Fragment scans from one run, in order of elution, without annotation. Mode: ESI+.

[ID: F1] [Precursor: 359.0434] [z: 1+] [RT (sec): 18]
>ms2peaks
62.9824 : 73
96.9221 : 24
132.0032 : 78
134.0188 : 38
138.0525 : 46
146.0187 : 34
160.0344 : 26
189.0608 : 23
199.9904 : 168
204.0241 : 121
226.0059 : 33
255.0325 : 80
257.0481 : 69
269.0482 : 500
287.0588 : 158
301.0382 : 132
315.0536 : 50
359.0434 : 1000

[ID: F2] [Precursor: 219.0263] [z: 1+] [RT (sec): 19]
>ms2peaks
62.9824 : 55
80.9484 : 41
82.9454 : 1000
90.9771 : 280
98.9757 : 52
159.0504 : 250
177.0609 : 137

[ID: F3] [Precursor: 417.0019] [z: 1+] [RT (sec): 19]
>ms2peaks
62.9824 : 42
80.9484 : 44
96.9222 : 162
199.9904 : 251
255.0326 : 88
269.0484 : 45
323.0202 : 65
337.0354 : 61
359.0432 : 93
381.0253 : 1000

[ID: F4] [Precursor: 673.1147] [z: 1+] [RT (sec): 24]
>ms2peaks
199.9906 : 66
204.0241 : 87
279.0553 : 47
315.0795 : 703
337.0618 : 1000
381.0251 : 362
673.1139 : 52

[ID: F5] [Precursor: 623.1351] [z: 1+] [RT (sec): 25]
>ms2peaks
199.0753 : 44
225.0544 : 156
243.0648 : 177
261.0756 : 49
269.0440 : 106
287.0546 : 421
305.0653 : 164
331.0444 : 1000

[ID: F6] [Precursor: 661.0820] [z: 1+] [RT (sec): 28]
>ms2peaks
58.0658 : 160
72.0813 : 131
299.0219 : 64
315.0789 : 436
316.0801 : 61
317.0330 : 85
343.0123 : 90
344.9914 : 46
369.0003 : 1000
405.0135 : 138
423.0205 : 42
488.0519 : 81
528.0400 : 62
542.9540 : 51
546.0519 : 105
595.4717 : 46
661.0804 : 274

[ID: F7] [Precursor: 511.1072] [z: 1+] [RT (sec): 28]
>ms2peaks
199.0753 : 41
225.0543 : 150
243.0652 : 226
261.0757 : 40
269.0440 : 105
287.0547 : 342
305.0657 : 144
331.0449 : 1000

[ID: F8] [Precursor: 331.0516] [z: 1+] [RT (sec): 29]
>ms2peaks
56.9655 : 324
125.1074 : 118
142.0174 : 75
164.0231 : 117
172.0280 : 76
181.0647 : 127
199.0754 : 257
201.0544 : 87
217.0856 : 88
225.0545 : 686
231.0656 : 74
243.0651 : 650
251.0340 : 64
261.0755 : 139
269.0442 : 366
287.0548 : 949
305.0652 : 332
331.0497 : 1000

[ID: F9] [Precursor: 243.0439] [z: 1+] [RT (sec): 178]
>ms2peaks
56.9655 : 49
179.0014 : 145
197.0121 : 1000
215.0225 : 359
220.0279 : 79

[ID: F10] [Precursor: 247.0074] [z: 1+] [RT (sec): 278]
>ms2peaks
124.0870 : 173
212.0386 : 1000
247.0074 : 207

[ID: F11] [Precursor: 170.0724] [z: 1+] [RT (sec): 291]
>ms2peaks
59.9892 : 29
61.9550 : 34
69.0704 : 39
123.9658 : 49
141.0696 : 51
142.0774 : 71
146.9816 : 109
170.0724 : 1000

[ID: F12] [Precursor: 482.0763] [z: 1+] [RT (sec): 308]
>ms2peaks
120.0446 : 56
141.0179 : 49
142.0649 : 76
158.9762 : 461
288.0336 : 111
306.0444 : 1000

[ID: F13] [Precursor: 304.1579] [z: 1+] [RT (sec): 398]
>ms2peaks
56.9655 : 106
58.0658 : 133
91.0547 : 448
212.2370 : 238
263.1315 : 298
281.1424 : 1000
281.1737 : 54
299.1527 : 145
304.1592 : 48

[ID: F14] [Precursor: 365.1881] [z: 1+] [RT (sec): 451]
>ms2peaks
81.0705 : 50
95.0858 : 45
133.1011 : 51
263.0931 : 44
279.1042 : 140
281.1193 : 292
283.1340 : 118
297.1139 : 59
299.1300 : 186
301.1458 : 1000
319.1563 : 717
324.1619 : 94
342.1721 : 61
347.2936 : 102

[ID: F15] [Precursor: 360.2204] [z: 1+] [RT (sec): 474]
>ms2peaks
91.0547 : 85
319.1942 : 1000
337.2047 : 976
342.2145 : 110
360.2208 : 54

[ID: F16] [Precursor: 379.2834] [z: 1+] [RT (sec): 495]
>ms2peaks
55.0551 : 171
67.0549 : 350
69.0707 : 196
79.0551 : 174
81.0704 : 436
83.0862 : 356
93.0704 : 353
95.0860 : 556
97.1016 : 300
107.0857 : 323
109.1016 : 312
121.1012 : 469
135.1169 : 344
149.1329 : 163
319.2611 : 298
343.2632 : 1000
361.3116 : 247
379.2793 : 635

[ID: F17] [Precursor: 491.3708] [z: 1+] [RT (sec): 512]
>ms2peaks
211.1301 : 225
239.1618 : 88
303.2284 : 63
323.2552 : 1000

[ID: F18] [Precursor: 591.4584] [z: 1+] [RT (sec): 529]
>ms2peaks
93.8906 : 41
275.1985 : 56
311.2181 : 384
316.7611 : 40
339.2502 : 1000
507.3036 : 45
540.9107 : 51
591.4598 : 889

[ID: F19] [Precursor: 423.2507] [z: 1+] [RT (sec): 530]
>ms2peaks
116.9720 : 233
131.0003 : 169
145.0158 : 187
158.9948 : 206
173.0106 : 463
174.9898 : 713
177.0055 : 549
181.0522 : 192
185.0105 : 178
187.0264 : 222
189.0054 : 845
191.0215 : 215
195.0676 : 193
199.0270 : 188
203.0211 : 378
341.1974 : 401
359.2090 : 1000
377.2194 : 537

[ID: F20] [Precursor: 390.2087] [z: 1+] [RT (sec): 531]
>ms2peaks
349.1824 : 107
367.1935 : 1000
381.1705 : 58
390.2087 : 56

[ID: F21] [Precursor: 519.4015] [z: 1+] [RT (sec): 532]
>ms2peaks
89.0603 : 67
239.1615 : 1000
303.2290 : 163
377.2661 : 328
519.4019 : 596

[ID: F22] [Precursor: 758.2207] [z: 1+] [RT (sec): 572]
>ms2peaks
73.0474 : 165
91.0578 : 520
149.0449 : 163
167.0554 : 466
221.0844 : 81
225.0423 : 185
239.0954 : 271
281.0505 : 106
283.0299 : 56
285.0099 : 109
299.0615 : 1000
344.9762 : 143
355.0685 : 161
359.0279 : 382
415.0356 : 124
429.0880 : 78

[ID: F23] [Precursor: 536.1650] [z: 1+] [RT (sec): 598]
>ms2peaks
73.0474 : 65
91.0578 : 213
149.0447 : 121
167.0553 : 381
223.0635 : 46
225.0426 : 42
239.0944 : 83
281.0506 : 115
283.0300 : 53
299.0614 : 1000
344.9764 : 138
359.0275 : 77
415.0368 : 114

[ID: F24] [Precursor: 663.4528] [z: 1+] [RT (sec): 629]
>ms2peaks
57.0707 : 229
327.0778 : 302
383.1403 : 483
439.2028 : 666
495.2654 : 1000
551.3281 : 401
607.3919 : 180

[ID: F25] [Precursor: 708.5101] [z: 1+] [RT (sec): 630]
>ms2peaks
57.0707 : 183
327.0769 : 129
383.1407 : 381
439.2027 : 708
495.2656 : 1000
496.2661 : 42
497.2718 : 43
551.3278 : 390
607.3897 : 332
663.4545 : 212

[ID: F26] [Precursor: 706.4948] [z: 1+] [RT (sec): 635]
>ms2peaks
57.0707 : 129
327.0774 : 113
383.1406 : 305
439.2031 : 539
495.2657 : 1000
551.3280 : 425
607.3904 : 357
663.4515 : 146

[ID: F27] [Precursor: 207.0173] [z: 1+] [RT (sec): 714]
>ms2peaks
115.9642 : 1000
116.9720 : 68
133.9745 : 438
156.9905 : 62
165.9908 : 70
184.0014 : 119

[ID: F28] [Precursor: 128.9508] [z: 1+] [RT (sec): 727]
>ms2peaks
59.9310 : 166
69.9342 : 123
77.0016 : 134
85.0074 : 635
86.0069 : 1000
87.9447 : 44
94.0126 : 66
95.0121 : 106
105.9553 : 87
111.9686 : 254
118.9675 : 197
122.0194 : 300
123.9656 : 125

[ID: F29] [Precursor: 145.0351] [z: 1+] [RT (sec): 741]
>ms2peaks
62.9298 : 45
97.0080 : 100
121.9663 : 192
122.0194 : 1000

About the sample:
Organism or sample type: Homo sapiens
Acquired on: Q Exactive
Study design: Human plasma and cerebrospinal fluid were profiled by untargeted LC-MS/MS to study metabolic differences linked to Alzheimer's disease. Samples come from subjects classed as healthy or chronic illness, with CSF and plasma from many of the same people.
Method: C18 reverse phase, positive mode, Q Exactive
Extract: methanol-water (4:1)
Material: blood plasma
Clinical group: Alzheimer's disease or chronic illness
Data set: Metabolomic analysis of Alzheimers Disease
